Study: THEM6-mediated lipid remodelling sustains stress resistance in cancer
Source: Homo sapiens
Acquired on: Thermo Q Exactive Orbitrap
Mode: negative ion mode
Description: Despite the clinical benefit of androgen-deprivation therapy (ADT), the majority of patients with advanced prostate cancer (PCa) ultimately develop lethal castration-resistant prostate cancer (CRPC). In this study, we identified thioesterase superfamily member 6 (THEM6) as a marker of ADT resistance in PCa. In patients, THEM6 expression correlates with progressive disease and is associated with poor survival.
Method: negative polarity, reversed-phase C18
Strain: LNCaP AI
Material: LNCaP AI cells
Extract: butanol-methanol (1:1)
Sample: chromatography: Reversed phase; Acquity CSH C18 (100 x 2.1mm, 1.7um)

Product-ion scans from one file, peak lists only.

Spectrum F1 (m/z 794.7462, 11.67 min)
| m/z | rel. int. |
|---|---|
| 96.9697 | 100 |
| 216.9272 | 31 |
| 417.2023 | 25 |
| 424.7977 | 28 |
| 427.8960 | 27 |
| 464.7860 | 39 |
| 526.7460 | 34 |
| 544.7556 | 37 |
| 562.7697 | 48 |
| 580.7813 | 32 |

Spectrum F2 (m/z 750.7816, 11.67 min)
| m/z | rel. int. |
|---|---|
| 96.9697 | 32 |
| 176.9357 | 23 |
| 194.9468 | 40 |
| 216.9287 | 25 |
| 318.8764 | 9 |
| 336.8883 | 7 |
| 402.8156 | 11 |
| 420.8261 | 48 |
| 438.8377 | 52 |
| 456.8470 | 100 |

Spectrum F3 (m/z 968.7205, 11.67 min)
| m/z | rel. int. |
|---|---|
| 96.9696 | 91 |
| 144.9365 | 24 |
| 188.1795 | 24 |
| 194.9465 | 89 |
| 460.8170 | 43 |
| 576.8075 | 100 |
| 842.8922 | 25 |

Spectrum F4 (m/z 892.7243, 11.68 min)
| m/z | rel. int. |
|---|---|
| 71.0514 | 18 |
| 96.9696 | 39 |
| 250.2976 | 21 |
| 254.1614 | 24 |
| 266.8518 | 25 |
| 464.7957 | 27 |
| 544.7576 | 54 |
| 562.7638 | 35 |
| 580.7783 | 51 |
| 598.7854 | 100 |

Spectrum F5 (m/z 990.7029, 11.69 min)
| m/z | rel. int. |
|---|---|
| 76.8732 | 51 |
| 78.9591 | 60 |
| 211.2456 | 57 |
| 544.7590 | 77 |
| 598.7885 | 100 |
| 642.8370 | 66 |
| 831.9446 | 61 |
| 875.5895 | 70 |
| 881.3436 | 64 |
| 969.4468 | 67 |

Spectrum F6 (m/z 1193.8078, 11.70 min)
| m/z | rel. int. |
|---|---|
| 119.9776 | 16 |
| 152.9962 | 100 |
| 281.2484 | 51 |
| 283.2652 | 49 |
| 435.2499 | 17 |
| 531.8781 | 16 |
| 581.9481 | 16 |
| 601.8678 | 17 |
| 701.5209 | 18 |
| 1193.7971 | 25 |

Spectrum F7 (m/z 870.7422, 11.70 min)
| m/z | rel. int. |
|---|---|
| 96.9698 | 35 |
| 194.9473 | 38 |
| 267.9306 | 18 |
| 442.8086 | 35 |
| 460.8150 | 56 |
| 478.8291 | 90 |
| 481.5270 | 19 |
| 558.7903 | 18 |
| 576.8047 | 100 |
| 660.1949 | 20 |

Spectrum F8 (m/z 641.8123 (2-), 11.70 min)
| m/z | rel. int. |
|---|---|
| 96.9699 | 70 |
| 130.6534 | 10 |
| 176.9365 | 36 |
| 194.9464 | 100 |
| 216.9292 | 33 |
| 544.7547 | 32 |
| 562.7714 | 17 |
| 580.7799 | 38 |
| 598.7890 | 36 |
| 696.7657 | 40 |

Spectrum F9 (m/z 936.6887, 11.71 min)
| m/z | rel. int. |
|---|---|
| 69.0008 | 64 |
| 70.0300 | 64 |
| 80.9538 | 59 |
| 117.9773 | 71 |
| 203.0376 | 71 |
| 456.0905 | 80 |
| 542.5014 | 72 |
| 650.6856 | 100 |

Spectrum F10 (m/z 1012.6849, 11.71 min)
| m/z | rel. int. |
|---|---|
| 96.9697 | 51 |
| 99.9563 | 52 |
| 512.8362 | 60 |
| 718.7440 | 100 |

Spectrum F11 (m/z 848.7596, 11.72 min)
| m/z | rel. int. |
|---|---|
| 96.9696 | 28 |
| 130.8228 | 12 |
| 181.0580 | 15 |
| 194.9467 | 59 |
| 212.9104 | 14 |
| 420.8242 | 15 |
| 438.8351 | 28 |
| 456.8452 | 100 |
| 657.7202 | 14 |
| 711.5721 | 14 |

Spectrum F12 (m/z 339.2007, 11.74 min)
| m/z | rel. int. |
|---|---|
| 86.8989 | 3 |
| 101.9229 | 2 |
| 141.8948 | 3 |
| 183.0125 | 3 |
| 226.2762 | 3 |
| 339.2004 | 100 |

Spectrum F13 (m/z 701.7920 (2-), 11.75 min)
| m/z | rel. int. |
|---|---|
| 96.9697 | 69 |
| 119.5494 | 11 |
| 176.9360 | 83 |
| 194.9464 | 100 |
| 321.1645 | 11 |
| 602.7620 | 15 |
| 620.7687 | 18 |
| 638.1456 | 14 |
| 718.7433 | 82 |
| 816.7325 | 24 |

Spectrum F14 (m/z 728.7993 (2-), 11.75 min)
| m/z | rel. int. |
|---|---|
| 116.5705 | 11 |
| 176.9362 | 16 |
| 194.9468 | 42 |
| 318.8773 | 39 |
| 336.8878 | 100 |
| 434.8623 | 51 |
| 478.8264 | 16 |
| 576.8029 | 17 |
| 674.7862 | 12 |
| 1014.5531 | 14 |

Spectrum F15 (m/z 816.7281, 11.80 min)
| m/z | rel. int. |
|---|---|
| 96.9698 | 100 |
| 270.8588 | 73 |
| 286.3416 | 85 |
| 314.7172 | 92 |
| 329.6926 | 78 |
| 412.3299 | 85 |
| 447.1463 | 94 |
| 450.3273 | 77 |
| 584.7477 | 83 |
| 632.4592 | 78 |

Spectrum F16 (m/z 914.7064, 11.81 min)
| m/z | rel. int. |
|---|---|
| 71.9308 | 36 |
| 78.9590 | 52 |
| 82.0468 | 36 |
| 96.9695 | 100 |
| 194.9461 | 63 |
| 566.7452 | 54 |
| 584.7482 | 91 |

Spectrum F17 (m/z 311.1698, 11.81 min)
| m/z | rel. int. |
|---|---|
| 119.9922 | 1 |
| 155.9088 | 1 |
| 168.9896 | 1 |
| 183.0117 | 1 |
| 217.9811 | 1 |
| 236.9993 | 1 |
| 311.1692 | 100 |

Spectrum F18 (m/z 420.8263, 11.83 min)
| m/z | rel. int. |
|---|---|
| 80.9650 | 100 |
| 150.8521 | 24 |
| 156.8263 | 27 |
| 217.1500 | 22 |
| 226.1502 | 27 |
| 375.2561 | 23 |

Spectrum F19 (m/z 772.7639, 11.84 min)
| m/z | rel. int. |
|---|---|
| 96.9694 | 48 |
| 176.9359 | 12 |
| 194.9476 | 11 |
| 424.7987 | 48 |
| 442.8063 | 100 |
| 460.8203 | 53 |
| 478.8297 | 58 |
| 522.7727 | 14 |
| 558.7954 | 12 |
| 576.7984 | 16 |

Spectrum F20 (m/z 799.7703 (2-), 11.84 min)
| m/z | rel. int. |
|---|---|
| 176.9360 | 31 |
| 194.9470 | 100 |
| 341.6629 | 16 |
| 503.3344 | 17 |
| 620.7676 | 20 |
| 663.6026 | 17 |
| 682.7219 | 25 |
| 718.7519 | 33 |
| 816.7266 | 73 |
| 1540.2617 | 21 |

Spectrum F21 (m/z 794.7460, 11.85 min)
| m/z | rel. int. |
|---|---|
| 96.9699 | 100 |
| 464.7865 | 33 |
| 526.7473 | 74 |
| 544.7535 | 82 |
| 562.7711 | 35 |
| 580.7766 | 32 |
| 598.7849 | 40 |
| 647.2269 | 21 |

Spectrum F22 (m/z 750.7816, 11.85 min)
| m/z | rel. int. |
|---|---|
| 78.9584 | 6 |
| 96.9696 | 29 |
| 176.9358 | 8 |
| 194.9469 | 40 |
| 216.9298 | 11 |
| 318.8763 | 22 |
| 336.8880 | 7 |
| 420.8277 | 40 |
| 438.8368 | 39 |
| 456.8471 | 100 |

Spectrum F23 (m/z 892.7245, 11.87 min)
| m/z | rel. int. |
|---|---|
| 96.9696 | 50 |
| 176.9362 | 30 |
| 216.9308 | 30 |
| 302.2418 | 26 |
| 318.2008 | 32 |
| 526.7473 | 52 |
| 544.7543 | 93 |
| 580.7815 | 34 |
| 598.7881 | 100 |
| 804.5372 | 31 |

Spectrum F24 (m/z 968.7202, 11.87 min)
| m/z | rel. int. |
|---|---|
| 96.9694 | 87 |
| 134.1464 | 23 |
| 176.9370 | 29 |
| 194.9465 | 48 |
| 387.0269 | 22 |
| 395.6917 | 22 |
| 460.8190 | 27 |
| 478.8304 | 28 |
| 576.8084 | 100 |
| 612.2701 | 25 |

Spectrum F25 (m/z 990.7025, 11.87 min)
| m/z | rel. int. |
|---|---|
| 176.9356 | 20 |
| 271.1303 | 23 |
| 287.0844 | 19 |
| 300.7619 | 22 |
| 309.9712 | 20 |
| 376.7508 | 20 |
| 447.5203 | 28 |
| 544.7567 | 33 |
| 598.7884 | 100 |
| 828.4901 | 24 |

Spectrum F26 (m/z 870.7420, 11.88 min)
| m/z | rel. int. |
|---|---|
| 96.9695 | 41 |
| 194.9468 | 44 |
| 195.0348 | 19 |
| 236.1038 | 22 |
| 376.1742 | 22 |
| 442.8065 | 71 |
| 460.2779 | 24 |
| 460.8150 | 69 |
| 478.8342 | 70 |
| 576.8037 | 100 |

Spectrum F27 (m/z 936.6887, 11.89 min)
| m/z | rel. int. |
|---|---|
| 96.9699 | 99 |
| 296.2881 | 67 |
| 337.1500 | 76 |
| 353.0803 | 63 |
| 401.3793 | 71 |
| 417.0324 | 64 |
| 593.9839 | 67 |
| 650.6772 | 100 |
| 722.7231 | 75 |
| 750.9282 | 72 |

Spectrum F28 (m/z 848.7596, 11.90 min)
| m/z | rel. int. |
|---|---|
| 63.9277 | 10 |
| 96.9696 | 28 |
| 176.9364 | 13 |
| 192.8311 | 13 |
| 304.6919 | 15 |
| 420.8266 | 46 |
| 438.8337 | 19 |
| 456.8459 | 100 |
| 606.3457 | 16 |
| 818.6585 | 14 |

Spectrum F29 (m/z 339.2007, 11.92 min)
| m/z | rel. int. |
|---|---|
| 96.9697 | 4 |
| 137.0455 | 2 |
| 156.0445 | 3 |
| 171.1536 | 3 |
| 217.9918 | 3 |
| 339.2004 | 100 |

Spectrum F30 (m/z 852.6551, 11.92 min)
| m/z | rel. int. |
|---|---|
| 96.9695 | 9 |
| 112.1425 | 10 |
| 305.2484 | 100 |
| 367.3579 | 46 |
| 450.2729 | 9 |
| 451.5363 | 9 |
| 455.2019 | 11 |
| 544.3140 | 10 |
| 686.4429 | 9 |
| 786.6761 | 9 |

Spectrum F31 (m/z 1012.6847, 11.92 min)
| m/z | rel. int. |
|---|---|
| 96.9696 | 100 |
| 226.8002 | 66 |
| 432.5080 | 69 |
| 540.8994 | 67 |

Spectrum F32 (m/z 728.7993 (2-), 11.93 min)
| m/z | rel. int. |
|---|---|
| 122.5294 | 9 |
| 123.6071 | 10 |
| 176.9358 | 13 |
| 194.9466 | 47 |
| 318.8763 | 17 |
| 336.8873 | 100 |
| 434.8646 | 42 |
| 441.6056 | 9 |
| 576.8095 | 33 |
| 594.4127 | 10 |

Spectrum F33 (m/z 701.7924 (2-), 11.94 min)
| m/z | rel. int. |
|---|---|
| 96.9697 | 89 |
| 176.9358 | 72 |
| 194.9460 | 100 |
| 216.9293 | 19 |
| 584.7507 | 22 |
| 602.7621 | 18 |
| 620.7708 | 22 |
| 718.7523 | 81 |
| 816.7347 | 18 |
| 995.8720 | 15 |

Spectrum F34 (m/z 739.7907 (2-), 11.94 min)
| m/z | rel. int. |
|---|---|
| 176.9361 | 49 |
| 194.9468 | 100 |
| 216.9279 | 20 |
| 307.1687 | 13 |
| 502.0991 | 15 |
| 507.9022 | 16 |
| 580.7830 | 14 |
| 598.7883 | 28 |
| 696.7598 | 40 |
| 744.5280 | 15 |

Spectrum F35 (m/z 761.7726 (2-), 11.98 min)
| m/z | rel. int. |
|---|---|
| 176.9353 | 59 |
| 194.9467 | 100 |
| 252.4017 | 20 |
| 353.8658 | 20 |
| 704.7105 | 24 |
| 740.7325 | 24 |
| 774.3717 | 19 |
| 838.7131 | 66 |
| 1035.7220 | 21 |
| 1066.8103 | 25 |

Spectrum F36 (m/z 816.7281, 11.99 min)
| m/z | rel. int. |
|---|---|
| 64.9894 | 22 |
| 91.8970 | 25 |
| 96.9697 | 100 |
| 194.9468 | 32 |
| 213.0737 | 28 |
| 493.2392 | 31 |
| 513.5429 | 29 |
| 566.7443 | 37 |
| 595.6230 | 30 |
| 602.7627 | 40 |

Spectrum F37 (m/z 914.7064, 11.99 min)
| m/z | rel. int. |
|---|---|
| 64.0041 | 25 |
| 96.9696 | 100 |
| 471.2327 | 26 |
| 510.8501 | 27 |
| 542.6607 | 30 |
| 566.7418 | 45 |
| 584.7476 | 33 |
| 602.7612 | 31 |
| 664.7066 | 27 |

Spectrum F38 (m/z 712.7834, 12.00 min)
| m/z | rel. int. |
|---|---|
| 53.0016 | 9 |
| 96.9699 | 100 |
| 156.9907 | 10 |
| 176.9363 | 62 |
| 194.9473 | 53 |
| 197.7920 | 11 |
| 454.1682 | 10 |
| 460.5489 | 11 |

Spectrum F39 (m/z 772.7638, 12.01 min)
| m/z | rel. int. |
|---|---|
| 96.9697 | 61 |
| 176.9360 | 13 |
| 194.9469 | 61 |
| 424.7968 | 44 |
| 442.8069 | 100 |
| 460.8190 | 82 |
| 466.7548 | 12 |
| 478.8266 | 68 |
| 522.7758 | 12 |
| 576.8069 | 20 |

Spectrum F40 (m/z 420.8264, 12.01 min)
| m/z | rel. int. |
|---|---|
| 60.3601 | 18 |
| 65.4844 | 17 |
| 69.2295 | 19 |
| 72.5424 | 19 |
| 80.3714 | 20 |
| 80.9650 | 100 |
| 91.3168 | 99 |
| 105.6376 | 19 |
| 224.5841 | 21 |
| 356.1910 | 20 |

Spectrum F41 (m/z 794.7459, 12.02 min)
| m/z | rel. int. |
|---|---|
| 78.9590 | 26 |
| 96.9696 | 100 |
| 396.8933 | 23 |
| 442.8047 | 26 |
| 500.8091 | 26 |
| 526.7411 | 39 |
| 544.7559 | 74 |
| 554.2286 | 26 |
| 562.7645 | 39 |
| 649.9796 | 21 |

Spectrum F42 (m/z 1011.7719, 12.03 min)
| m/z | rel. int. |
|---|---|
| 99.0029 | 3 |
| 131.9279 | 3 |
| 181.9262 | 4 |
| 255.2334 | 13 |
| 281.2492 | 100 |
| 541.0698 | 4 |
| 1011.7669 | 18 |

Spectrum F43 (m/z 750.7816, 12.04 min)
| m/z | rel. int. |
|---|---|
| 96.9697 | 38 |
| 176.9359 | 9 |
| 194.9468 | 11 |
| 216.9290 | 12 |
| 318.8763 | 9 |
| 402.8150 | 10 |
| 420.8267 | 46 |
| 438.8354 | 32 |
| 456.8476 | 100 |
| 553.4992 | 6 |

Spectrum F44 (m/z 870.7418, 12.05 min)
| m/z | rel. int. |
|---|---|
| 96.9695 | 54 |
| 194.9466 | 57 |
| 216.9290 | 35 |
| 424.7975 | 30 |
| 442.8087 | 60 |
| 460.8208 | 93 |
| 478.8301 | 95 |
| 576.8078 | 100 |
| 755.6921 | 31 |
| 791.5213 | 35 |

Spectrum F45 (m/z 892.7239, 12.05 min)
| m/z | rel. int. |
|---|---|
| 96.9696 | 50 |
| 194.9471 | 27 |
| 526.7425 | 34 |
| 544.7526 | 100 |
| 562.7610 | 39 |
| 580.7778 | 55 |
| 598.7872 | 100 |
| 792.1847 | 25 |
| 803.3361 | 28 |

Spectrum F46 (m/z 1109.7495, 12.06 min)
| m/z | rel. int. |
|---|---|
| 242.8161 | 5 |
| 255.2339 | 5 |
| 273.2840 | 4 |
| 281.2487 | 100 |
| 323.0183 | 4 |
| 444.7373 | 5 |
| 740.5921 | 4 |
| 1011.7682 | 30 |

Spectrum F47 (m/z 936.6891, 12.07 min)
| m/z | rel. int. |
|---|---|
| 78.9588 | 45 |
| 96.9695 | 100 |
| 294.2415 | 12 |
| 318.8422 | 12 |
| 591.3192 | 10 |
| 900.4174 | 13 |

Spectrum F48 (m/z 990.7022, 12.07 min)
| m/z | rel. int. |
|---|---|
| 73.9122 | 24 |
| 96.9696 | 45 |
| 176.9368 | 39 |
| 194.9476 | 30 |
| 277.2458 | 26 |
| 385.0837 | 30 |
| 544.7590 | 30 |
| 598.7873 | 100 |
| 860.4673 | 30 |

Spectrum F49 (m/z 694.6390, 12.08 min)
| m/z | rel. int. |
|---|---|
| 89.0039 | 9 |
| 96.9695 | 11 |
| 206.8251 | 9 |
| 263.2362 | 12 |
| 392.3906 | 41 |
| 648.6351 | 100 |
| 649.6348 | 11 |
| 654.0292 | 12 |

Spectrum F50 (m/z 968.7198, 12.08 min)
| m/z | rel. int. |
|---|---|
| 96.9698 | 41 |
| 135.8533 | 23 |
| 176.9353 | 26 |
| 194.9466 | 44 |
| 340.7125 | 21 |
| 442.8030 | 28 |
| 460.8173 | 34 |
| 478.8278 | 31 |
| 576.8053 | 100 |
| 759.3041 | 25 |

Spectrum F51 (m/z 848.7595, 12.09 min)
| m/z | rel. int. |
|---|---|
| 96.9696 | 30 |
| 128.0022 | 22 |
| 176.9359 | 31 |
| 194.9265 | 18 |
| 194.9469 | 100 |
| 222.1149 | 18 |
| 314.3683 | 19 |
| 420.8264 | 31 |
| 456.8467 | 90 |

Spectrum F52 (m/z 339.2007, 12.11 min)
| m/z | rel. int. |
|---|---|
| 123.8396 | 3 |
| 183.0128 | 3 |
| 242.1556 | 4 |
| 339.2002 | 100 |

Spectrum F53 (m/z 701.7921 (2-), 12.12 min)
| m/z | rel. int. |
|---|---|
| 96.9697 | 75 |
| 99.2906 | 10 |
| 176.9361 | 49 |
| 194.9470 | 100 |
| 216.9282 | 36 |
| 295.7957 | 11 |
| 314.9065 | 12 |
| 584.7481 | 17 |
| 718.7509 | 63 |
| 816.7318 | 16 |

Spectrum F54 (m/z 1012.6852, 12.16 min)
| m/z | rel. int. |
|---|---|
| 96.9694 | 48 |
| 281.2501 | 100 |
| 484.6920 | 25 |
| 607.6636 | 27 |
| 904.5934 | 32 |

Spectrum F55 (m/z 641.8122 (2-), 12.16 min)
| m/z | rel. int. |
|---|---|
| 91.3169 | 13 |
| 96.9698 | 77 |
| 176.9356 | 45 |
| 194.9469 | 100 |
| 216.9285 | 29 |
| 314.9074 | 14 |
| 544.7570 | 32 |
| 580.7738 | 34 |
| 598.7885 | 68 |
| 696.7648 | 44 |

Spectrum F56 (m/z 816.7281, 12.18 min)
| m/z | rel. int. |
|---|---|
| 96.9696 | 100 |
| 257.1919 | 48 |
| 288.0612 | 44 |
| 356.3113 | 44 |
| 411.1645 | 48 |
| 443.3925 | 43 |
| 602.7540 | 54 |

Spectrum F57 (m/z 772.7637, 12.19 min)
| m/z | rel. int. |
|---|---|
| 96.9696 | 80 |
| 176.9364 | 23 |
| 194.9470 | 25 |
| 424.7976 | 47 |
| 442.8061 | 100 |
| 460.8161 | 78 |
| 476.5062 | 13 |
| 478.8268 | 81 |
| 522.7768 | 15 |
| 558.7959 | 21 |

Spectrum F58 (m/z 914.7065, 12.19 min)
| m/z | rel. int. |
|---|---|
| 87.9024 | 30 |
| 96.9696 | 100 |
| 194.9466 | 42 |
| 409.6576 | 31 |
| 526.6886 | 34 |
| 566.7394 | 51 |
| 584.7499 | 30 |
| 618.4239 | 34 |
| 620.7625 | 29 |
| 641.3132 | 30 |

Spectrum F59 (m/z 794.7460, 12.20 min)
| m/z | rel. int. |
|---|---|
| 96.9697 | 45 |
| 189.2363 | 25 |
| 198.9184 | 34 |
| 451.0532 | 25 |
| 464.7909 | 28 |
| 482.8045 | 30 |
| 506.1999 | 30 |
| 526.7448 | 92 |
| 544.7541 | 100 |
| 580.7795 | 41 |

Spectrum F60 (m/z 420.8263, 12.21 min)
| m/z | rel. int. |
|---|---|
| 66.2417 | 16 |
| 80.9649 | 100 |
| 91.3169 | 33 |
| 145.5406 | 20 |
| 188.4403 | 18 |
| 212.5976 | 19 |
| 336.7876 | 22 |

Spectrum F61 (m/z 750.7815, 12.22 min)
| m/z | rel. int. |
|---|---|
| 96.9697 | 36 |
| 176.9367 | 11 |
| 194.9466 | 32 |
| 216.9283 | 20 |
| 316.7266 | 6 |
| 318.8770 | 22 |
| 402.8123 | 9 |
| 420.8253 | 50 |
| 438.8385 | 34 |
| 456.8468 | 100 |

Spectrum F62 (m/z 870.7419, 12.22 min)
| m/z | rel. int. |
|---|---|
| 96.9698 | 33 |
| 176.9371 | 26 |
| 194.9466 | 29 |
| 291.2768 | 22 |
| 442.8086 | 100 |
| 460.8163 | 26 |
| 478.8279 | 37 |
| 522.7681 | 27 |
| 576.8007 | 81 |

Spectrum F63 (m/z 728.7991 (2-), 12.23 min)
| m/z | rel. int. |
|---|---|
| 176.9359 | 16 |
| 194.9465 | 40 |
| 216.9285 | 11 |
| 224.6143 | 10 |
| 318.8772 | 16 |
| 336.8883 | 100 |
| 434.8656 | 35 |
| 534.3006 | 10 |
| 576.8099 | 16 |
| 612.7009 | 10 |

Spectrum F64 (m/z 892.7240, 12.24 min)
| m/z | rel. int. |
|---|---|
| 96.9699 | 28 |
| 115.9895 | 14 |
| 117.8473 | 13 |
| 176.9362 | 20 |
| 247.2115 | 16 |
| 301.3666 | 15 |
| 356.3669 | 16 |
| 544.7582 | 92 |
| 562.7629 | 24 |
| 598.7872 | 100 |

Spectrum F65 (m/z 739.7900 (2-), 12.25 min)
| m/z | rel. int. |
|---|---|
| 154.9095 | 15 |
| 176.9364 | 45 |
| 194.9470 | 100 |
| 306.1040 | 14 |
| 575.5836 | 13 |
| 576.7952 | 13 |
| 580.7770 | 18 |
| 598.7874 | 59 |
| 696.7685 | 62 |
| 714.8386 | 14 |

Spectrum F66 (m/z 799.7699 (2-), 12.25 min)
| m/z | rel. int. |
|---|---|
| 176.9357 | 55 |
| 194.9472 | 100 |
| 501.3673 | 14 |
| 620.7721 | 19 |
| 660.8218 | 15 |
| 682.7181 | 14 |
| 700.7421 | 20 |
| 718.7436 | 71 |
| 816.7283 | 45 |
| 977.4929 | 15 |

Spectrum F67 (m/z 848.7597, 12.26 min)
| m/z | rel. int. |
|---|---|
| 96.9695 | 43 |
| 129.9387 | 18 |
| 176.9363 | 22 |
| 194.9470 | 84 |
| 420.8258 | 31 |
| 438.8376 | 31 |
| 456.8469 | 100 |
| 685.5349 | 20 |

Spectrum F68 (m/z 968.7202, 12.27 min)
| m/z | rel. int. |
|---|---|
| 96.9696 | 41 |
| 176.9359 | 41 |
| 194.9476 | 23 |
| 243.9755 | 21 |
| 460.8159 | 20 |
| 478.8335 | 21 |
| 491.7891 | 21 |
| 565.3079 | 21 |
| 576.8055 | 100 |
| 590.1943 | 23 |

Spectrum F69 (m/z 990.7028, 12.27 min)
| m/z | rel. int. |
|---|---|
| 106.0171 | 17 |
| 130.0171 | 17 |
| 183.0587 | 18 |
| 194.9472 | 24 |
| 228.0706 | 18 |
| 540.1354 | 19 |
| 544.7554 | 36 |
| 598.7864 | 100 |
| 602.0867 | 19 |
| 958.0473 | 21 |

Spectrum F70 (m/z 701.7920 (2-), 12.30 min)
| m/z | rel. int. |
|---|---|
| 96.9695 | 49 |
| 162.0595 | 9 |
| 176.9363 | 71 |
| 194.9467 | 100 |
| 216.9288 | 14 |
| 314.9043 | 9 |
| 584.7546 | 15 |
| 602.7587 | 17 |
| 718.7482 | 60 |
| 816.7310 | 21 |

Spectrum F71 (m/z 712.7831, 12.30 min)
| m/z | rel. int. |
|---|---|
| 53.0419 | 11 |
| 78.9586 | 13 |
| 89.0554 | 15 |
| 96.9695 | 96 |
| 172.9278 | 13 |
| 176.9363 | 52 |
| 194.9469 | 100 |
| 249.2113 | 17 |
| 275.9044 | 14 |
| 416.0337 | 16 |

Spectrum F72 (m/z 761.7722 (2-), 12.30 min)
| m/z | rel. int. |
|---|---|
| 176.9362 | 81 |
| 194.9470 | 100 |
| 216.9297 | 19 |
| 686.6955 | 19 |
| 687.1876 | 15 |
| 704.7151 | 17 |
| 722.7133 | 18 |
| 740.7350 | 27 |
| 838.7092 | 55 |
| 1499.3245 | 19 |

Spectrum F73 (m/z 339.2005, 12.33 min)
| m/z | rel. int. |
|---|---|
| 77.0668 | 3 |
| 84.0256 | 3 |
| 105.1031 | 3 |
| 198.9186 | 4 |
| 200.9216 | 3 |
| 209.8970 | 4 |
| 339.2002 | 100 |

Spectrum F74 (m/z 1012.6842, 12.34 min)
| m/z | rel. int. |
|---|---|
| 96.9697 | 100 |
| 137.1407 | 63 |
| 144.0373 | 65 |
| 421.3673 | 76 |
| 445.6952 | 72 |
| 566.7417 | 85 |
| 590.7435 | 79 |
| 599.6533 | 86 |
| 658.0868 | 74 |
| 982.1910 | 92 |

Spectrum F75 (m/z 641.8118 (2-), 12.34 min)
| m/z | rel. int. |
|---|---|
| 91.3170 | 15 |
| 96.9698 | 80 |
| 176.9363 | 67 |
| 194.9468 | 100 |
| 216.9289 | 31 |
| 544.7547 | 44 |
| 562.7687 | 16 |
| 580.7765 | 40 |
| 598.7866 | 60 |
| 696.7635 | 42 |

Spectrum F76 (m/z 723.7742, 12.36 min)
| m/z | rel. int. |
|---|---|
| 78.9590 | 14 |
| 96.9697 | 100 |
| 151.1530 | 16 |
| 176.9359 | 64 |
| 194.9464 | 30 |
| 216.9275 | 22 |
| 268.0174 | 19 |
| 276.2919 | 17 |
| 471.7579 | 17 |

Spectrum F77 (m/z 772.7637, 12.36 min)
| m/z | rel. int. |
|---|---|
| 96.9695 | 61 |
| 176.9361 | 42 |
| 194.9476 | 33 |
| 424.7966 | 70 |
| 442.8070 | 100 |
| 460.8195 | 70 |
| 478.8306 | 87 |
| 522.7766 | 32 |
| 558.7975 | 18 |
| 576.8040 | 15 |

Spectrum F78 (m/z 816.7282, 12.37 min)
| m/z | rel. int. |
|---|---|
| 58.0610 | 54 |
| 96.9696 | 100 |
| 98.0694 | 71 |
| 138.0423 | 56 |
| 299.3020 | 59 |
| 431.3304 | 63 |
| 541.9263 | 63 |
| 548.7330 | 99 |
| 566.7422 | 66 |
| 584.7464 | 78 |

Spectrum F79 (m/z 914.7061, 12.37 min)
| m/z | rel. int. |
|---|---|
| 86.0225 | 65 |
| 96.9696 | 99 |
| 138.1094 | 59 |
| 194.9481 | 76 |
| 216.9285 | 63 |
| 222.0326 | 59 |
| 270.1923 | 61 |
| 459.9508 | 58 |
| 522.8209 | 62 |
| 602.7573 | 100 |

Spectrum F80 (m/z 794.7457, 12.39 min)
| m/z | rel. int. |
|---|---|
| 96.9696 | 100 |
| 141.9913 | 21 |
| 216.9292 | 28 |
| 412.8994 | 22 |
| 417.8611 | 22 |
| 496.2521 | 24 |
| 510.7175 | 21 |
| 526.7479 | 43 |
| 544.7568 | 79 |
| 778.6864 | 26 |

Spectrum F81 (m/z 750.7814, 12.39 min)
| m/z | rel. int. |
|---|---|
| 96.9695 | 35 |
| 176.9367 | 35 |
| 194.9465 | 44 |
| 198.9175 | 12 |
| 216.9284 | 33 |
| 318.8773 | 14 |
| 402.8154 | 22 |
| 420.8258 | 72 |
| 438.8361 | 43 |
| 456.8472 | 100 |

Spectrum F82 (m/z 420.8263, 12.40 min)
| m/z | rel. int. |
|---|---|
| 80.9649 | 100 |
| 92.8667 | 37 |
| 105.0551 | 37 |
| 185.2289 | 48 |
| 336.2354 | 43 |

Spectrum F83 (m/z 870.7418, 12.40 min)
| m/z | rel. int. |
|---|---|
| 84.9797 | 20 |
| 96.9696 | 44 |
| 129.8434 | 19 |
| 176.9361 | 42 |
| 194.9466 | 100 |
| 428.9767 | 22 |
| 442.8092 | 49 |
| 460.8177 | 89 |
| 478.8266 | 78 |
| 576.8018 | 91 |

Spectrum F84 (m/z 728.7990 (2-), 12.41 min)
| m/z | rel. int. |
|---|---|
| 176.9363 | 12 |
| 190.4067 | 7 |
| 194.9466 | 30 |
| 216.9282 | 8 |
| 318.8760 | 15 |
| 336.8878 | 100 |
| 434.8658 | 32 |
| 470.7850 | 8 |
| 576.8062 | 30 |
| 743.9184 | 9 |

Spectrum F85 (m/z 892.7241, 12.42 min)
| m/z | rel. int. |
|---|---|
| 86.9412 | 22 |
| 96.9698 | 48 |
| 194.9463 | 23 |
| 382.6817 | 23 |
| 526.7444 | 34 |
| 544.7559 | 86 |
| 562.7662 | 45 |
| 580.7738 | 41 |
| 594.2072 | 23 |
| 598.7889 | 100 |

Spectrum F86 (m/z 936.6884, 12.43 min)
| m/z | rel. int. |
|---|---|
| 72.0779 | 52 |
| 96.9697 | 100 |
| 100.0844 | 49 |
| 106.9601 | 50 |
| 176.9350 | 52 |
| 406.0224 | 63 |
| 415.1140 | 56 |
| 538.8386 | 58 |
| 686.6984 | 72 |
| 776.1418 | 54 |

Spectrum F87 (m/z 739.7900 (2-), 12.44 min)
| m/z | rel. int. |
|---|---|
| 176.9364 | 45 |
| 194.9468 | 100 |
| 216.9293 | 12 |
| 361.8848 | 11 |
| 365.7653 | 11 |
| 580.7778 | 16 |
| 598.7858 | 48 |
| 696.7662 | 49 |
| 734.3743 | 12 |
| 1286.4646 | 14 |

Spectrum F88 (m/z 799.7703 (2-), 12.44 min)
| m/z | rel. int. |
|---|---|
| 176.9353 | 53 |
| 194.9469 | 100 |
| 313.3750 | 15 |
| 384.1343 | 15 |
| 627.7880 | 17 |
| 718.7522 | 88 |
| 761.3846 | 17 |
| 816.7276 | 91 |
| 885.5603 | 21 |
| 1168.6235 | 22 |

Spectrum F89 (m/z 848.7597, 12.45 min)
| m/z | rel. int. |
|---|---|
| 96.9695 | 90 |
| 109.0068 | 16 |
| 176.9358 | 31 |
| 194.9465 | 100 |
| 420.8258 | 26 |
| 438.8329 | 26 |
| 456.8459 | 100 |
| 638.1085 | 19 |
| 647.4238 | 22 |

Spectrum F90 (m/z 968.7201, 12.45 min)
| m/z | rel. int. |
|---|---|
| 95.0785 | 20 |
| 96.9693 | 34 |
| 176.9361 | 39 |
| 194.9469 | 100 |
| 391.4290 | 27 |
| 522.7805 | 33 |
| 576.8041 | 59 |
| 689.7259 | 34 |
| 709.1672 | 28 |

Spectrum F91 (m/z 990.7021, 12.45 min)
| m/z | rel. int. |
|---|---|
| 82.0137 | 38 |
| 96.9699 | 52 |
| 130.0620 | 43 |
| 155.1478 | 47 |
| 194.9459 | 59 |
| 499.9631 | 50 |
| 544.7543 | 76 |
| 562.7623 | 60 |
| 598.7878 | 100 |

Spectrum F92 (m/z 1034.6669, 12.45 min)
| m/z | rel. int. |
|---|---|
| 82.0114 | 69 |
| 517.0848 | 100 |
| 537.7283 | 84 |
| 654.8495 | 91 |
| 663.6689 | 96 |
| 722.7217 | 90 |

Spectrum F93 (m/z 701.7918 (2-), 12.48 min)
| m/z | rel. int. |
|---|---|
| 96.9696 | 74 |
| 176.9361 | 54 |
| 194.9469 | 100 |
| 216.9278 | 11 |
| 584.7416 | 11 |
| 602.7605 | 19 |
| 620.7723 | 17 |
| 664.7122 | 12 |
| 718.7500 | 75 |
| 816.7333 | 18 |

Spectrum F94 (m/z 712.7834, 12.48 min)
| m/z | rel. int. |
|---|---|
| 53.9015 | 9 |
| 96.9694 | 100 |
| 163.1868 | 12 |
| 176.9362 | 59 |
| 194.9470 | 70 |
| 264.0339 | 13 |
| 469.2336 | 13 |
| 562.2521 | 17 |

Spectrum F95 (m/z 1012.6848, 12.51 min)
| m/z | rel. int. |
|---|---|
| 72.7433 | 83 |
| 80.6616 | 74 |
| 81.5459 | 71 |
| 84.7968 | 89 |
| 86.4616 | 76 |
| 163.4888 | 87 |
| 282.5661 | 82 |
| 289.3552 | 80 |
| 294.6984 | 84 |
| 566.7396 | 100 |

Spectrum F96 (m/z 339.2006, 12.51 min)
| m/z | rel. int. |
|---|---|
| 96.9701 | 3 |
| 106.0706 | 2 |
| 164.1198 | 2 |
| 181.0696 | 3 |
| 244.7352 | 3 |
| 339.2000 | 100 |

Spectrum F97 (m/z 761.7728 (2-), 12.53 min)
| m/z | rel. int. |
|---|---|
| 160.6204 | 17 |
| 176.9366 | 82 |
| 194.9467 | 100 |
| 588.7109 | 18 |
| 704.7147 | 22 |
| 722.7127 | 22 |
| 730.0767 | 21 |
| 740.7347 | 37 |
| 838.7070 | 93 |
| 1047.4504 | 19 |

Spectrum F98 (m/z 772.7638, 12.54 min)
| m/z | rel. int. |
|---|---|
| 96.9697 | 54 |
| 176.9358 | 33 |
| 194.9464 | 20 |
| 301.1869 | 8 |
| 424.7969 | 37 |
| 442.8070 | 100 |
| 460.8157 | 86 |
| 478.8319 | 69 |
| 522.7704 | 12 |
| 576.8033 | 13 |

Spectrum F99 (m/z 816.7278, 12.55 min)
| m/z | rel. int. |
|---|---|
| 96.9693 | 100 |
| 105.0999 | 65 |
| 194.9468 | 65 |
| 195.9526 | 65 |
| 216.9299 | 74 |
| 267.2287 | 63 |
| 353.3183 | 62 |
| 528.7486 | 77 |
| 566.7372 | 99 |
| 584.7465 | 92 |

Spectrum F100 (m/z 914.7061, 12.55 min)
| m/z | rel. int. |
|---|---|
| 96.9698 | 100 |
| 140.9829 | 55 |
| 198.9175 | 67 |
| 384.4291 | 68 |
| 566.7350 | 87 |
| 584.7443 | 75 |
| 602.7579 | 94 |
| 620.7744 | 68 |
| 628.6898 | 67 |
| 712.3972 | 69 |
